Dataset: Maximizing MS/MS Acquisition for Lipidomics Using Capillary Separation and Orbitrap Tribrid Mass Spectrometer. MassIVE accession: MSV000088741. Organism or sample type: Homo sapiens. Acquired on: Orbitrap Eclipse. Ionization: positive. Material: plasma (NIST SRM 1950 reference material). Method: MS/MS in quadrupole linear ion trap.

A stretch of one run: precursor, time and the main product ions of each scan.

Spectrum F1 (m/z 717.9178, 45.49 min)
strong (>30%): 184.0501 429.8000 471.7950 486.8721 513.8930 545.8320 566.8730 581.8760
medium (5-30%): 357.8470 384.9930 386.6910 387.9200 401.4600 401.9181 402.8450 426.6630 427.7691 430.2310 458.8141 469.7560 497.0150 512.9390 522.8461 524.8540 538.8350 552.8260 594.9651 608.9091

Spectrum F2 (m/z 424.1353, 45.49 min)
strong (>30%): 99.0120
medium (5-30%): 56.9760 89.0150 351.9810 353.9480 355.1580 381.8611 384.7310
weak (<5%): 58.9371 81.0840 85.0100 101.0000 102.0100 123.0431 133.0150 196.0211 223.9771 239.1090 255.0160 285.0920 300.7650 341.3801 352.3531 365.1060 368.1051 392.8191 395.7990 408.7541

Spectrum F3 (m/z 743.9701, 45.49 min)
strong (>30%): 184.0361
medium (5-30%): 74.0150 88.0430 92.8891 102.1421 286.3130 287.1020 356.7370 358.8371 386.6691 414.8920 415.4710 415.8800 426.7460 453.8391 499.7851 514.7040 515.0250 539.8430 541.3600 541.9730 548.7320 553.7070 566.0510 581.8000 605.6810 623.8361 624.2661

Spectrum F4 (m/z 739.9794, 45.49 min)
strong (>30%): 184.0760
medium (5-30%): 185.0541 408.8751 450.8890 507.8430 513.9520 522.4570 534.8730 617.0720
weak (<5%): 292.1250 385.2200 396.8181 408.1911 412.4450 414.0450 426.1420 464.9660 480.1100 486.8811 516.4951 521.7780 545.8260 555.6360 574.1460 574.8450 619.1600 620.5730 624.7621

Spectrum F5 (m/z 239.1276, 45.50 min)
strong (>30%): 56.9341 89.0360 91.0581 105.0390 221.1440
medium (5-30%): 66.9860 69.0360 70.9820 73.0720 81.1010 82.9920 93.1280 97.0660 109.0611 119.0750 121.0470 123.0630 133.0510 137.0601 151.0531 161.0320 162.9290 165.0590 169.0690 179.1670 183.0371 193.1701 197.1720

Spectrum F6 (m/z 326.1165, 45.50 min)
strong (>30%): 59.0150 241.9980
medium (5-30%): 56.9011 71.0430 85.0730 88.0390 88.9710 94.9090 117.1250 121.0420 175.2201 182.9930 224.1001 284.0840
weak (<5%): 83.0360 84.0460 85.9990 102.9541 149.9411 184.0520 210.0910 230.0220 238.1730 251.2071 252.8980 259.2160 283.7560 307.9861

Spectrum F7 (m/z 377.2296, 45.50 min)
strong (>30%): 102.0630
medium (5-30%): 56.8910 88.0361 105.0750 135.1480 149.0111 150.0190 179.1190 184.9690 320.2740 335.9830 336.3590
weak (<5%): 73.8990 92.8810 122.9061 128.9350 142.0400 202.1390 238.1831 264.1510 272.8630 275.9610 293.8141 300.7160 322.1670 332.2480 335.3860 350.3550

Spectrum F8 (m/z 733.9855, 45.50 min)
strong (>30%): 74.0350 102.1100 183.9140 184.2140 356.7130 386.7001 426.6601 465.5010 468.8420 495.7100 510.8260 536.8880 551.9451 584.5690
medium (5-30%): 380.1100 384.8340 401.8210 427.0650 467.4270 467.8511 511.9280 515.1310 515.7100 542.9880 610.9160 614.3110 620.7950 671.2671

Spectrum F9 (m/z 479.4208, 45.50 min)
strong (>30%): 142.1341 222.9621 372.2050
medium (5-30%): 71.0590 89.0090 95.0700 148.8550 149.9031 166.9541 168.0091 184.0830 201.9400 222.1010 224.1511 225.0150 227.1720 239.0630 240.1420 240.9930 241.9931 281.8690 284.0060 296.1570 297.0031 298.0810 301.1670 355.9340 371.0571

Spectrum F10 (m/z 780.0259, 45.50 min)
strong (>30%): 87.9860 146.9961 184.0600 514.3680 551.0281 568.0471 582.9370 597.6580
medium (5-30%): 102.0040 187.1051 383.8280 388.7230 431.1230 466.9420 472.8390 502.3581 508.2800 508.8930 510.8160 514.9480 523.8170 546.9841 547.3600 550.0021 552.3230 557.3120 691.1120 721.4481

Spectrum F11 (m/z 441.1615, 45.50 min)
strong (>30%): 58.9061 88.1051 99.0780 100.0221 102.0751 357.4180 357.9231 371.9940 399.9140
medium (5-30%): 56.9130 60.0490 67.0400 71.0320 84.0750 91.0520 159.1911 180.9930 184.9800 233.0790 315.3330 316.3300 352.1670 353.1610 371.1050 381.2850 382.2951 386.6680 398.3290

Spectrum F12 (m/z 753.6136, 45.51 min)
strong (>30%): 184.0661 185.0690
medium (5-30%): 186.0390 570.6141
weak (<5%): 86.0700 125.0410 398.6820 424.7090 550.8420

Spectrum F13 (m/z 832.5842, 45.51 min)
strong (>30%): 184.0650 649.5991
medium (5-30%): 86.0870 146.8930 239.0571 285.1620 299.1351 341.2420 355.1200 358.9181 561.3621 583.1070 627.4241 773.3881 773.7070
weak (<5%): 81.0660 123.0200 125.0621 175.0271 225.1350 268.0580 275.1481 415.1520 649.1461 679.6350 680.0090 727.1660 750.5720

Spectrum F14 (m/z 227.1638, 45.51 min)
strong (>30%): 54.9390 83.0400
medium (5-30%): 72.9731 100.1030
weak (<5%): 56.9981 69.0380 70.9490 79.0180 81.0210 94.9851 97.0751 106.9800 109.0171 119.9980 121.0430 124.9420 127.0330 135.0410 139.0360 151.1481 153.0760 181.0570 184.9500 208.9610

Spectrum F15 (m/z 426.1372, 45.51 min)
strong (>30%): 229.0240 271.0020 355.9860
medium (5-30%): 56.9011 85.1060 87.9650 101.0811 102.1180 111.1331 155.0200 348.9530 349.3541 354.3491 354.8231 356.4110 356.7451 370.0830 383.9440 408.3881 409.2980
weak (<5%): 59.0611 71.0811 184.0471 230.8971 285.1081 288.9120 358.9321 397.8091

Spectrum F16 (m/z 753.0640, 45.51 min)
strong (>30%): 183.9951
medium (5-30%): 86.0501 102.0421 497.0381 552.7410 632.9161
weak (<5%): 123.1571 247.0320 355.0380 370.8680 399.7410 410.0480 426.1600 426.9761 439.0080 440.8721 444.4740 485.2141 509.0620 509.8510 510.9900 522.9340 537.9270 584.7230 589.7310 623.9040 693.2631 727.9880

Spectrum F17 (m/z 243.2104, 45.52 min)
strong (>30%): 56.9760 70.9891 95.1230 97.0240 102.0880 107.1120 109.0090 112.9480 121.0950 133.1571 135.1340 140.9530 145.0291 147.0891 159.0481 160.9200 169.1570 173.1851 183.0360 187.0820 200.9871 214.9730 225.0200
medium (5-30%): 82.9230 105.0131 111.1010 123.1330 129.0491

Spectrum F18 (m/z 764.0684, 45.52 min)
strong (>30%): 88.0781 102.0921
medium (5-30%): 184.0690 239.9561 328.9290 355.6780 360.7640 376.3800 385.1080 426.7431 427.8330 465.8490 496.8690 511.7530 520.7720 538.0460 552.9290 566.8440 570.5220 575.7051 620.9040 623.5870 628.1960 650.6390 662.0851 704.1091 747.3461 755.3300

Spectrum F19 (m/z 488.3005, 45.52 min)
strong (>30%): 74.0471 127.1411 327.3310
medium (5-30%): 56.9981 61.9320 87.9700 133.1710 134.9150 203.1991 239.2430 244.2921 269.1880 273.0670 281.1701 301.2180 341.3420 428.2460 442.2551
weak (<5%): 98.8540 109.0890 111.0050 152.0480 190.9900 248.1461 357.2620 369.8791 398.4590 415.1180

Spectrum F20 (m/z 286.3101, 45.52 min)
strong (>30%): 56.8941 243.9840
medium (5-30%): 69.0820 72.0670 83.0520 85.0220 97.0771 100.0440 107.0171 121.1471 123.1450 133.0450 135.0580 136.0980 142.1020 144.0100 145.0101 160.1811 162.9721 167.0690 181.2030 200.9890 201.9790 209.0950 217.1751 251.0280 254.0731 268.2610

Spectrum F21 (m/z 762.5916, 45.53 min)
strong (>30%): 184.0930
medium (5-30%): 86.0870 185.1351 186.0690
weak (<5%): 124.9140 184.8180 231.2140

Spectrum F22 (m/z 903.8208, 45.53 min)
strong (>30%): 603.6411 604.5760
medium (5-30%): 81.0960 95.0821 97.1290 111.1421 265.2241 266.2040 339.2290 602.6000 605.0701 605.6480 606.6671
weak (<5%): 78.9350 93.0570 136.1100 247.2260 340.2750 426.0790 528.5170 601.2170 601.6141 603.0701 604.1230 606.0360 630.9131 647.5400 701.5220

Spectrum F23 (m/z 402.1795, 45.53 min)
strong (>30%): 99.0250 220.9750 222.0510 225.1070 226.0470 239.1630 240.0650 296.1350 299.9420
medium (5-30%): 73.0350 91.0780 100.0310 129.0070 148.9720 149.9951 157.0270 167.0040 168.0050 171.0800 185.0541 227.0740 228.1450 282.1360 295.1560 299.1210 313.0951 314.0640 343.1780

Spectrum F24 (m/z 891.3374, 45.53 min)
strong (>30%): 314.1801 570.5571 623.5901 806.7310
medium (5-30%): 108.0331 170.9900 224.9401 354.7760 356.8400 407.4130 411.8070 427.1391 443.3940 510.4990 523.0380 537.8040 538.9581 554.0370 561.1690 569.4250 576.2070 674.6371 747.8500 774.6540 813.2250 831.3370 832.6161 839.7170

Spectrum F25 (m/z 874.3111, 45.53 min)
strong (>30%): 314.2550 575.5490 577.5720 601.5980
medium (5-30%): 81.0270 109.1040 121.0830 123.1180 239.1650 265.1340 314.9001 601.2811 603.2650 603.5881
weak (<5%): 83.0050 135.0020 147.0980 183.9891 339.1330 454.9580 475.1581 478.3350 503.7501 618.4580 671.7200 699.9180 734.8141 802.1960

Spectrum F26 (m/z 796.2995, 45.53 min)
strong (>30%): 184.0290
medium (5-30%): 552.9510 584.8500
weak (<5%): 86.0640 95.0671 103.1291 110.9350 185.1851 186.0941 226.1320 275.9060 401.8170 402.7960 426.7461 441.6561 468.7530 476.2640 510.6680 523.5050 525.7640 551.4200 553.4391 558.0410 613.5530 655.4760 737.5580 753.4230 778.6070

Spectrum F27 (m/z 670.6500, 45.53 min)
strong (>30%): 369.3810 370.3181 371.3541
medium (5-30%): 95.0420 102.0670 119.1570 135.0620 147.0771 148.1021 149.1200 161.1160 173.0351 189.1431 201.1991 203.1710 243.0721 259.0630 284.2480 355.0490 370.6510 397.4640 505.1001 635.8170 652.4880 652.8070
weak (<5%): 133.0741 175.0910 653.8690

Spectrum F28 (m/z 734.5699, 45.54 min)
strong (>30%): 184.1151
medium (5-30%): 185.0350
weak (<5%): 72.9360 86.0040 186.0981 215.9410 323.9760 361.2361 368.2480 383.4320 428.6900 443.8630 448.0680 459.8451 460.3960 467.8741 510.2031 511.8170 523.7930 524.7380 538.1950 552.3310 582.8730 589.1680 611.5020 615.5140 621.3410 657.6421

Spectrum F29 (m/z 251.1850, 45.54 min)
strong (>30%): 57.0521 58.9680 196.1040 234.0780 235.1180
medium (5-30%): 59.9401 88.9401 94.9691 96.0641 99.0150 100.8590 102.0870 120.0090 121.0430 139.9060 149.1021 150.0871 164.1631 167.0080 176.0641 191.1771 191.9130 192.9081 206.1410 207.2000 209.0260 210.0700 224.0911

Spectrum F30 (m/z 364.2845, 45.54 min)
strong (>30%): 88.0080 149.0070
medium (5-30%): 57.0170 102.9051 150.0090
weak (<5%): 57.9981 68.9940 89.0390 121.8961 123.1060 132.1101 135.1291 151.0851 184.0750 201.1911 221.0490 227.2161 248.1911 252.0460 262.1800 263.1330 290.0740 293.9300 308.1511 336.3410 345.8740 346.1810 358.2690

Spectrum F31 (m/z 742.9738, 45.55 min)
strong (>30%): 495.9030 537.9210 619.8560
medium (5-30%): 184.0321 355.8401 398.8340 399.9181 410.8241 425.8700 426.7541 440.6731 453.9720 467.5620 467.8990 494.7960 510.6980 511.0760 524.9180 536.8440 618.8550
weak (<5%): 345.4100 356.8011 383.9751 483.0911 560.9170 577.7970 658.8840 664.8640

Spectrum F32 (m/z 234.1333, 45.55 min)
strong (>30%): 111.0640 155.0670 173.0470 217.0460
medium (5-30%): 54.9370 56.8960 71.0080 83.0700 89.0160 93.0751 98.9930 101.0081 128.9861 147.1240 178.0331 199.0630
weak (<5%): 58.9671 59.9991 117.0430 121.9100 131.0000 145.9470 148.9631 150.1531 151.9581 159.9850 192.1471 216.0721

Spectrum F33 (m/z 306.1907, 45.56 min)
strong (>30%): 88.0900 99.0400
medium (5-30%): 54.9200 73.0060 113.0751 135.1420 218.0071
weak (<5%): 71.0040 74.0290 84.0340 95.0381 106.9820 109.1351 115.0100 161.0841 163.9470 181.8970 189.1950 189.9290 201.1720 202.8690 208.8891 245.8870 247.1590 264.2431 270.1660 288.1750 288.9590

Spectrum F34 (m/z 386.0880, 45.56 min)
strong (>30%): 225.0721 226.0271 357.8000
medium (5-30%): 72.9760 74.0250 91.0620 99.0760 102.0650 148.9970 166.9990 218.9260 221.0130 222.0811 227.0551 228.0190 239.1190 239.9691 244.9950 263.0130 296.0460 299.8740
weak (<5%): 149.9940 163.0081 167.9371 238.7420 299.0220 357.2010 359.8580

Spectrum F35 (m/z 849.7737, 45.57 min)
strong (>30%): 549.4861 550.4290 550.7900 552.5161 575.5991 576.5510 578.6090
medium (5-30%): 81.0240 82.0510 109.0870 184.0421 185.1910 234.0790 237.2780 239.0291 241.0411 265.2150 535.2810 551.5660 552.9500 564.3710 576.1060 577.3110 577.6340 603.4650 604.5840
weak (<5%): 237.9430 723.5721

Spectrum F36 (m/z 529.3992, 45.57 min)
strong (>30%): 104.0701 184.0250
medium (5-30%): 511.2570
weak (<5%): 57.0710 85.1210 86.0490 97.0810 159.1190 160.9631 166.2020 202.0381 237.1011 238.8871 258.2420 277.1190 286.7281 294.7910 325.7410 353.9240 357.2291 373.1771 410.9750 416.2310 454.2251 475.5250 485.5091 511.7151 514.2100

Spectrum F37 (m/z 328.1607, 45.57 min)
strong (>30%): 221.0430 225.1280 239.0560
medium (5-30%): 57.0540 72.9710 88.0661 91.0741 98.8890 111.1290 154.1550 232.9731 268.1550
weak (<5%): 70.0290 71.0040 81.0370 95.1151 133.1030 137.0790 153.0710 157.0710 181.0801 208.8640 221.8901 229.1911 233.9831 243.9991 251.1370 310.1030

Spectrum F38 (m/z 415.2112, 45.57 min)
strong (>30%): 119.1200 120.1060 345.9290
medium (5-30%): 73.0500 73.9860 90.9990 102.0961 110.8880 129.0440 147.1080 202.1371 216.1311 255.3020 345.0210
weak (<5%): 91.8980 95.1220 109.0581 117.0991 123.0861 133.0760 150.9961 167.0110 233.1110 282.3531 292.1290 327.1010 339.3611 350.1350

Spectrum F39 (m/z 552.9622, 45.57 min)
strong (>30%): 384.6940 426.7930 468.9060
medium (5-30%): 357.0010 510.9890
weak (<5%): 148.9231 221.0200 222.0410 223.0020 224.0340 225.0150 239.0330 239.9980 241.0390 241.9720 354.9100 372.0901 385.4211 398.8770 425.6851 440.9070 467.8260

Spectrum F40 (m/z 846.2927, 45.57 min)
strong (>30%): 225.0111 239.0710 286.1641 295.0060 299.0940 369.0670
medium (5-30%): 102.0920 167.0680 184.1121 220.9350 227.1740 237.2060 238.2200 268.3071 313.0850 553.1620 564.2470 567.8301 573.3560 574.7940 577.5450 611.7350 668.0700 674.0810 698.2961 724.1470 787.5350 810.1830

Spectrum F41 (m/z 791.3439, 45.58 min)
strong (>30%): 184.0060 314.3410 315.2470
medium (5-30%): 102.0731 142.1340 314.6990 651.8171 775.4280
weak (<5%): 83.0200 86.0340 88.0700 118.0321 264.1260 304.2430 315.7891 409.0220 412.2151 521.5880 523.6810 536.5630 545.1870 547.5380 603.6680 651.3340 657.0570 732.3650 733.4970 757.3990

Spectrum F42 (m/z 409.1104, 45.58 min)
strong (>30%): 228.9621 270.9990
medium (5-30%): 56.8970 148.9791 249.2741 352.8591 354.6680 356.6940 381.2840
weak (<5%): 68.9490 71.0320 85.0731 95.0260 101.0600 110.9640 121.1500 128.9321 143.0280 166.9221 197.1421 233.9410 235.2440 248.8660 312.1341 333.1371 335.1560 349.0641 391.2770

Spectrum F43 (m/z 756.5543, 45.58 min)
strong (>30%): 184.0981
medium (5-30%): 185.0280
weak (<5%): 99.9490 120.9791 129.0511 147.0150 180.1681 186.1150 213.0770 297.8831 299.1240 314.1941 338.0881 426.8030 468.7460 485.2171 501.7260 510.8700 552.4310 553.0950 574.4760 615.2300 616.6620 659.4990 660.8090 667.8720 676.3591 698.5960

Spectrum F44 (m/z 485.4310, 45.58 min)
strong (>30%): 59.0051 102.1061
medium (5-30%): 101.0491 202.2130 284.0880 373.9540 374.3911 380.6620 401.7290 402.1460 415.7540 423.1570 467.1041 467.6681
weak (<5%): 56.9640 85.0980 86.0710 145.0310 184.0840 210.2290 228.0301 320.9460 357.1911 374.8231 385.9830 401.3960 403.6710 409.0641

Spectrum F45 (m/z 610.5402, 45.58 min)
strong (>30%): 355.0700
medium (5-30%): 72.9830 102.0490 148.9380 220.9600 239.0741 241.0240 281.0211 285.0820 299.1031 311.3550 313.3830 337.2090 339.1241 344.8541 359.9151 414.8501 418.8180 427.0251 468.8201 504.7671 510.5771 574.3830 575.5231 592.6020
weak (<5%): 97.0550 423.0520 516.8901

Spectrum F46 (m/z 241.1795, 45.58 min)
strong (>30%): 56.9640 69.0190 70.9581 83.0950 85.0570 95.1060 97.0321 105.0410 111.0540 120.9960 122.9970 134.9971 157.0710 185.0561 213.1120 223.0430
medium (5-30%): 66.9841 81.0150 109.0331 114.1010 125.0170 138.9921 152.9721 169.1051 171.1241 177.1360 180.9291 195.1030

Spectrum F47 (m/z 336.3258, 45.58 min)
strong (>30%): 57.0121 68.9550 83.0301 85.0830 88.0650 88.9731 95.0670 97.1180 109.0900 132.9820 137.0160 148.9480 149.8831 150.8880 161.0840 163.0090 177.1360 219.0900 259.0940 301.1111 319.3880
medium (5-30%): 134.9210 171.0661 182.1630 202.2110 217.1721 250.0200 294.2310

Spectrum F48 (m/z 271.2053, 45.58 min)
strong (>30%): 54.9520 56.9780 70.9840 81.0350 88.0971 95.0030 98.9810 135.1480 142.0910 147.1180 228.9900
medium (5-30%): 69.0340 83.0371 85.0890 97.0550 101.0270 107.0710 109.0260 110.9910 123.0870 158.9971 169.1860 175.1000 187.1770 214.8900 224.9521 235.1071 253.1630

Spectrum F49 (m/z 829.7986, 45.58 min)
strong (>30%): 523.4951 570.6260
medium (5-30%): 95.0910 184.0850 225.1790 272.1730 570.2170 646.3931
weak (<5%): 81.0860 83.1070 86.0690 92.9921 97.0231 109.0371 111.0490 121.0500 122.9911 164.9380 221.1460 499.3871 524.1110 571.4471 572.8030 615.0950 627.7890 646.7740 770.6390 793.7890

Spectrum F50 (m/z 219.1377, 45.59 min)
strong (>30%): 100.0411 111.0700 112.0741 155.9951
medium (5-30%): 54.9691 56.0160 89.9770 101.0640 102.0400 122.1301 128.9890 130.1311 154.9710 159.9850 162.0280 174.0291 183.1580 203.1050
weak (<5%): 88.0240 95.0591 96.0581 106.0381 113.1070 134.0731 136.0231 137.0151 147.0910 201.1481

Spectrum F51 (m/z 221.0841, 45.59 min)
strong (>30%): 148.9601
medium (5-30%): 56.9440 73.0441 75.0220 91.0061 93.0571 121.0860 177.0361 208.9070
weak (<5%): 58.9680 69.0050 73.9360 81.1000 91.9390 97.0870 99.0030 107.0820 109.0520 123.0270 125.0370 135.1470 139.0910 163.0430 167.0790 180.9410 195.0150 205.1450 209.2640
